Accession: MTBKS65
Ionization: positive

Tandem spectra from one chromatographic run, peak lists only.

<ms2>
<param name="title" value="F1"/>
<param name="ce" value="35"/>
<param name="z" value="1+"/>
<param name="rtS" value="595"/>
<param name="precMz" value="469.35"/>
<mass>210.46 213.00 236.73 281.74 283.29 294.97 317.25 322.15 335.16 340.90 351.50 363.21 371.02 380.62 392.81 409.82 411.20 423.41 424.29 427.85 432.99 437.65 439.39 440.28 446.90 450.97</mass>
<abundance>77 82 77 45 160 153 154 75 198 99 249 77 448 73 109 103 69 177 318 336 103 54 34 69 294 1000</abundance>
</ms2>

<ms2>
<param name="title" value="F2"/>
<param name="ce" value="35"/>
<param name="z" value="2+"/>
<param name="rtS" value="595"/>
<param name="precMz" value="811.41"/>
<mass>308.22 421.19 439.32 456.17 626.26 666.12 666.83 671.74 679.79 680.46 681.44 714.65 722.81 723.57 727.86 728.60 736.72 737.47 764.15 788.32 789.11 793.20 794.09 802.07 994.47 995.41 1065.43 1066.49 1067.49 1164.64 1165.53 1166.55 1167.64 1221.52 1222.52 1223.50</mass>
<abundance>16 15 23 18 12 99 48 19 111 456 32 33 130 40 39 41 1000 278 17 161 52 44 52 60 29 35 54 56 12 134 134 46 13 54 67 26</abundance>
</ms2>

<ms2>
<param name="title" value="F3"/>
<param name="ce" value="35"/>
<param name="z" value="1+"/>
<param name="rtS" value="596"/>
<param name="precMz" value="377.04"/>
<mass>308.00 308.95</mass>
<abundance>335 1000</abundance>
</ms2>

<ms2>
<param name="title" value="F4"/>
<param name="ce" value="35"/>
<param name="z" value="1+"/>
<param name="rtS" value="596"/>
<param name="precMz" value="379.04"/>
<mass>310.08 310.94</mass>
<abundance>425 1000</abundance>
</ms2>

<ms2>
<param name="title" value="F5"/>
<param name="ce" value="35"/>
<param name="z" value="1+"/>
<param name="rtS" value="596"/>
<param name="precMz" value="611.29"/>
<mass>174.26 193.21 195.05 196.21 197.15 224.18 236.16 237.29 334.27 337.34 349.32 365.23 366.33 367.29 368.22 369.31 370.33 381.16 397.22 398.24 399.26 413.35 414.35 435.35 436.24 437.25 438.27 448.25 449.23 450.18 561.33 578.23 579.26 592.40 593.38 594.28</mass>
<abundance>23 15 136 75 17 26 59 43 17 17 22 59 127 35 54 91 19 23 465 973 308 14 18 23 60 123 33 388 1000 287 21 293 126 34 50 16</abundance>
</ms2>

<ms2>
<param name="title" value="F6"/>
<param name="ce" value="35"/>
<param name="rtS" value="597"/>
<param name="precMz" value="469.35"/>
<mass>211.95 233.73 277.24 312.77 335.18 337.06 349.08 351.03 365.00 380.27 394.01 409.27 411.91 413.09 422.70 427.47 428.11 433.96 438.93 447.37 450.97 451.97</mass>
<abundance>65 54 78 125 140 307 122 410 260 430 194 98 382 106 50 38 121 330 459 627 1000 181</abundance>
</ms2>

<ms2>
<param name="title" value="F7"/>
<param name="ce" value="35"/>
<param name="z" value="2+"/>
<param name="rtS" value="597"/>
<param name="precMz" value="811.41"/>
<mass>308.24 439.23 456.28 538.30 555.37 626.25 666.12 667.06 680.07 681.01 722.71 723.51 727.65 728.45 736.34 736.99 738.00 780.36 788.10 789.01 792.83 793.72 794.49 801.40 802.10 994.44 995.46 1065.49 1066.52 1136.68 1164.49 1165.53 1166.50 1221.53 1222.57 1223.62</mass>
<abundance>36 27 44 29 22 18 194 28 684 114 192 23 56 31 793 1000 25 23 286 67 41 119 25 19 49 58 22 105 59 16 201 189 39 82 74 32</abundance>
</ms2>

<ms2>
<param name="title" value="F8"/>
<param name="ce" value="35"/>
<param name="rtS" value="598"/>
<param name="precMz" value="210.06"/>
<mass>175.00 192.89</mass>
<abundance>61 1000</abundance>
</ms2>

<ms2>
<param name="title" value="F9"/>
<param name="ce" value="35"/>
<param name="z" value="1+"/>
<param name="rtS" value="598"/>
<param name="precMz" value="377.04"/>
<mass>308.00 308.95</mass>
<abundance>310 1000</abundance>
</ms2>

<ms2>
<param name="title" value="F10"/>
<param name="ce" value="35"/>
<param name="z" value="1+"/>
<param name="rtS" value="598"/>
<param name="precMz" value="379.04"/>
<mass>310.05 311.05</mass>
<abundance>387 1000</abundance>
</ms2>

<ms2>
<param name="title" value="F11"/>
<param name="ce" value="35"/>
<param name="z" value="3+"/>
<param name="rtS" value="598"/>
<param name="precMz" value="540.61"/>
<mass>175.25 210.31 327.21 348.12 373.81 392.73 397.26 429.17 462.73 473.31 495.45 522.07 522.92 524.00 716.34 736.58</mass>
<abundance>36 63 257 176 107 37 275 94 550 174 121 103 101 108 176 1000</abundance>
</ms2>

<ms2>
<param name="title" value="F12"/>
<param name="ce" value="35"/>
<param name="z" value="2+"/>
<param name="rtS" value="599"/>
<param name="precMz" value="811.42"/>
<mass>308.19 407.32 421.23 439.33 456.25 538.38 666.15 666.89 671.39 680.11 680.97 722.81 724.11 727.67 728.52 736.62 737.43 738.03 780.44 788.20 788.97 793.22 794.07 801.90 994.46 995.56 1065.51 1066.49 1164.50 1165.55 1166.59 1221.64 1222.58 1223.53 1359.57</mass>
<abundance>25 11 20 15 18 16 122 20 34 552 92 153 11 46 23 1000 200 19 14 186 59 82 27 57 30 24 54 46 146 130 39 57 86 23 11</abundance>
</ms2>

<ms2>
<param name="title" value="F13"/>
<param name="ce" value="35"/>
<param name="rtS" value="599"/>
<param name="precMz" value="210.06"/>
<mass>174.99 192.89</mass>
<abundance>65 1000</abundance>
</ms2>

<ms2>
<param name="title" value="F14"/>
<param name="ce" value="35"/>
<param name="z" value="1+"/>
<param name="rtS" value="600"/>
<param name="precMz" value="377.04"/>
<mass>308.02 309.06</mass>
<abundance>403 1000</abundance>
</ms2>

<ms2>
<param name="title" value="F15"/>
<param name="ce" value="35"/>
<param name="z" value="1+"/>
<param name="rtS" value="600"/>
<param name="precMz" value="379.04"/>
<mass>309.98 310.98</mass>
<abundance>327 1000</abundance>
</ms2>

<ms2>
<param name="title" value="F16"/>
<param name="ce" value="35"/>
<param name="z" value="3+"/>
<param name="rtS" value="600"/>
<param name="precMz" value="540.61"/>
<mass>226.84 252.35 285.24 322.17 346.78 348.75 376.91 471.59 476.89 498.49 504.28 522.40 523.25 626.59 679.64 736.34 780.99 808.60 925.58</mass>
<abundance>77 49 24 16 29 59 70 49 88 120 51 107 14 29 91 1000 37 42 149</abundance>
</ms2>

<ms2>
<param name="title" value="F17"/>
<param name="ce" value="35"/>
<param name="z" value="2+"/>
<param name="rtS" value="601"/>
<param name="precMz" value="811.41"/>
<mass>308.28 309.26 421.25 439.14 456.16 657.97 665.76 666.58 672.12 680.16 680.94 691.14 722.72 723.48 727.98 728.90 736.65 737.47 780.47 787.75 788.51 793.25 794.04 801.75 994.53 995.48 1065.41 1066.49 1067.51 1137.54 1164.54 1165.55 1166.57 1221.65 1222.73 1223.72</mass>
<abundance>20 12 14 13 13 15 38 111 13 514 111 12 127 36 52 18 1000 272 14 36 181 60 47 50 29 22 55 66 17 15 137 139 51 44 58 19</abundance>
</ms2>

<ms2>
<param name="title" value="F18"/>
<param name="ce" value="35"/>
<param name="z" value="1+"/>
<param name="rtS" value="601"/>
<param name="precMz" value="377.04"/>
<mass>308.01 309.06</mass>
<abundance>256 1000</abundance>
</ms2>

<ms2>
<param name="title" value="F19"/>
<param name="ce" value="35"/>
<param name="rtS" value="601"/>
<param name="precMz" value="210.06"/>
<mass>174.98 192.93</mass>
<abundance>58 1000</abundance>
</ms2>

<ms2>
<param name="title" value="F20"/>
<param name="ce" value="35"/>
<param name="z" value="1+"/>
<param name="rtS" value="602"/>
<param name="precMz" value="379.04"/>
<mass>310.01 310.98</mass>
<abundance>321 1000</abundance>
</ms2>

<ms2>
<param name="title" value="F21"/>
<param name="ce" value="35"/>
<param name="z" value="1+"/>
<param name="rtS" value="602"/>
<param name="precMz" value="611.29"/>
<mass>174.11 175.18 192.11 195.12 196.14 224.20 236.23 237.28 336.26 337.27 338.30 349.28 365.23 366.22 367.22 368.22 369.23 370.32 380.18 381.34 397.24 398.25 399.27 414.38 435.24 436.22 437.20 438.30 448.26 449.24 450.20 561.33 578.25 579.34 592.28 593.31</mass>
<abundance>27 13 18 141 56 19 61 38 13 25 15 15 66 125 29 66 98 16 18 20 452 1000 159 16 27 76 131 31 391 978 175 17 339 93 36 41</abundance>
</ms2>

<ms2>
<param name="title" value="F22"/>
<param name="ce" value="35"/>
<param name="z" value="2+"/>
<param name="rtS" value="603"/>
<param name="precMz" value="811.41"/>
<mass>308.34 421.26 439.17 456.25 538.24 611.73 666.31 666.93 671.83 679.82 680.48 681.43 722.81 723.64 727.86 728.58 736.75 737.48 788.50 789.71 793.23 793.86 794.56 801.64 802.33 994.42 995.51 1065.51 1066.45 1067.47 1164.53 1165.57 1166.51 1221.57 1222.53 1223.60</mass>
<abundance>23 15 15 21 15 16 149 24 25 118 557 39 122 54 34 25 1000 360 257 25 61 53 40 26 20 20 31 40 66 23 91 203 52 40 81 30</abundance>
</ms2>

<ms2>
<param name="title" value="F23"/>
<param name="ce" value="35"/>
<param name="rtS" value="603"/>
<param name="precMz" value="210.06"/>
<mass>175.03 192.89</mass>
<abundance>63 1000</abundance>
</ms2>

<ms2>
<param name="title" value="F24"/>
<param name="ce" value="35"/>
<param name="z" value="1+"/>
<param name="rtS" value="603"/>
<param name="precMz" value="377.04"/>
<mass>308.01 308.98</mass>
<abundance>309 1000</abundance>
</ms2>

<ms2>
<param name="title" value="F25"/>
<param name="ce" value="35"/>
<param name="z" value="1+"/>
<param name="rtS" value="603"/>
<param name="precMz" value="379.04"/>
<mass>310.12 311.04</mass>
<abundance>390 1000</abundance>
</ms2>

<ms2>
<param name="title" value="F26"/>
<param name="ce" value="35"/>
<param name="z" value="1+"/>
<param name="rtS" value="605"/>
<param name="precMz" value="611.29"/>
<mass>174.16 192.20 195.12 196.12 224.22 236.18 237.22 334.19 336.40 349.30 354.22 365.26 366.19 367.41 368.26 369.22 370.34 380.21 397.28 398.25 399.24 414.33 434.19 435.28 436.17 437.21 438.33 448.24 449.23 450.30 561.39 578.21 579.25 592.27 593.33 594.36</mass>
<abundance>19 15 129 73 19 65 45 15 17 14 14 72 121 50 64 110 24 16 447 972 264 16 17 44 69 147 30 354 1000 316 17 291 143 25 38 20</abundance>
</ms2>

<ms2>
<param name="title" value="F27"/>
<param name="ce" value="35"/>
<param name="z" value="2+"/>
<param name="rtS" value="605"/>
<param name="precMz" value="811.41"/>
<mass>308.25 421.31 439.22 456.20 538.19 609.30 665.72 666.45 671.50 680.16 680.98 714.10 722.77 723.65 727.45 728.10 728.86 736.47 737.13 780.16 787.99 788.60 793.29 794.09 801.97 994.41 995.56 1065.58 1066.55 1067.50 1164.52 1165.58 1166.56 1221.56 1222.52 1223.47</mass>
<abundance>34 22 18 25 32 19 46 147 25 642 153 21 120 33 21 109 18 706 1000 40 92 208 87 99 58 25 60 61 92 21 158 197 74 65 96 39</abundance>
</ms2>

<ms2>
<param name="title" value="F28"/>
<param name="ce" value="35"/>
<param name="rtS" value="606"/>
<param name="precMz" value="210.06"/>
<mass>175.01 192.95</mass>
<abundance>54 1000</abundance>
</ms2>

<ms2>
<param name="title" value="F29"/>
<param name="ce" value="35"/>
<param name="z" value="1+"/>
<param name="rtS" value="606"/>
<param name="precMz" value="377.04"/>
<mass>308.04 309.05</mass>
<abundance>387 1000</abundance>
</ms2>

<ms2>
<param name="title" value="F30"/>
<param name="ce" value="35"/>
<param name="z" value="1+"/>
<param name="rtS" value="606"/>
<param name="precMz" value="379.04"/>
<mass>310.05 310.97</mass>
<abundance>417 1000</abundance>
</ms2>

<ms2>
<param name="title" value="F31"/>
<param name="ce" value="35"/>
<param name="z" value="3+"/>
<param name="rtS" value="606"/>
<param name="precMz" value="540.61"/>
<mass>305.44 341.23 368.05 460.34 483.95 494.37 495.34 512.08 523.24 661.44 681.29 696.18 736.54 808.57 849.61</mass>
<abundance>105 82 54 204 69 52 72 93 235 33 124 165 1000 45 25</abundance>
</ms2>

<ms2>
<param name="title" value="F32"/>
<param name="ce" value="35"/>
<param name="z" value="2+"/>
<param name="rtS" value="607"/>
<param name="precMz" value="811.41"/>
<mass>308.16 439.15 456.30 538.37 555.35 626.30 657.19 657.96 666.23 667.07 671.05 671.96 680.21 681.02 722.48 723.09 728.21 736.42 737.07 738.70 788.31 788.99 793.30 794.11 801.92 994.50 995.41 1065.50 1066.52 1067.50 1164.51 1165.52 1166.56 1221.55 1222.60 1223.79</mass>
<abundance>20 23 20 22 14 17 14 20 134 40 20 20 559 155 25 115 64 286 1000 15 185 56 68 71 43 23 50 38 65 16 114 166 69 44 81 30</abundance>
</ms2>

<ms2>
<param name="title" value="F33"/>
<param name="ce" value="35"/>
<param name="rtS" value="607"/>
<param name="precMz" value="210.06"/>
<mass>175.02 192.92</mass>
<abundance>52 1000</abundance>
</ms2>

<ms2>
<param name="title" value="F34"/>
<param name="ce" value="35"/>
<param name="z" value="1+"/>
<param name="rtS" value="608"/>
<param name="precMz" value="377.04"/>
<mass>307.96 308.96</mass>
<abundance>334 1000</abundance>
</ms2>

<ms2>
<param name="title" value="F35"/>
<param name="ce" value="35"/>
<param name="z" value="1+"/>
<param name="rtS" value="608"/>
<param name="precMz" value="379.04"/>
<mass>310.05 311.00</mass>
<abundance>376 1000</abundance>
</ms2>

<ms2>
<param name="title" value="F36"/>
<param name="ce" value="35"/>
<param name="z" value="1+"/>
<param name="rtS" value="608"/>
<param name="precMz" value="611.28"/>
<mass>174.08 175.23 195.06 196.14 224.15 236.28 237.27 337.31 349.31 365.18 366.19 367.22 368.18 369.22 370.20 380.25 381.17 397.32 398.28 399.27 405.18 414.34 434.13 435.23 436.18 437.21 438.25 448.23 449.24 450.21 561.29 578.24 579.29 581.14 592.25 593.30</mass>
<abundance>25 17 150 56 27 70 47 15 21 63 143 44 70 118 22 15 14 458 1000 171 16 19 21 35 56 118 28 409 955 182 14 350 82 14 22 44</abundance>
</ms2>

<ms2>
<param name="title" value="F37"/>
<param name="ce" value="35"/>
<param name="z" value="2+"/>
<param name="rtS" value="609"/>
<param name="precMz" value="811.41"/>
<mass>308.21 407.24 439.21 456.18 555.38 626.31 666.13 667.01 679.77 680.50 681.56 722.63 723.54 727.75 728.41 736.64 737.45 780.22 788.16 789.08 793.23 794.01 801.92 994.41 995.44 1065.50 1066.57 1067.62 1136.54 1164.52 1165.56 1166.54 1182.60 1221.54 1222.62 1223.56</mass>
<abundance>24 12 17 26 13 14 150 15 187 406 23 118 23 24 13 1000 213 16 163 47 36 56 52 35 24 76 47 18 12 129 128 49 12 60 52 25</abundance>
</ms2>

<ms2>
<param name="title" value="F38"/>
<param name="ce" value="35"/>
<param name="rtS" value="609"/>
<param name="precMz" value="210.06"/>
<mass>175.06 192.89</mass>
<abundance>58 1000</abundance>
</ms2>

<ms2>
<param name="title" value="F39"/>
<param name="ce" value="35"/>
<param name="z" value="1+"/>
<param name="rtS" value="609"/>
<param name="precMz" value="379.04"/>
<mass>310.01 311.00</mass>
<abundance>298 1000</abundance>
</ms2>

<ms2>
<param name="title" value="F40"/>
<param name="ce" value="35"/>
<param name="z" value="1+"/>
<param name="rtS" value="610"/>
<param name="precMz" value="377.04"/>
<mass>308.05 308.97</mass>
<abundance>373 1000</abundance>
</ms2>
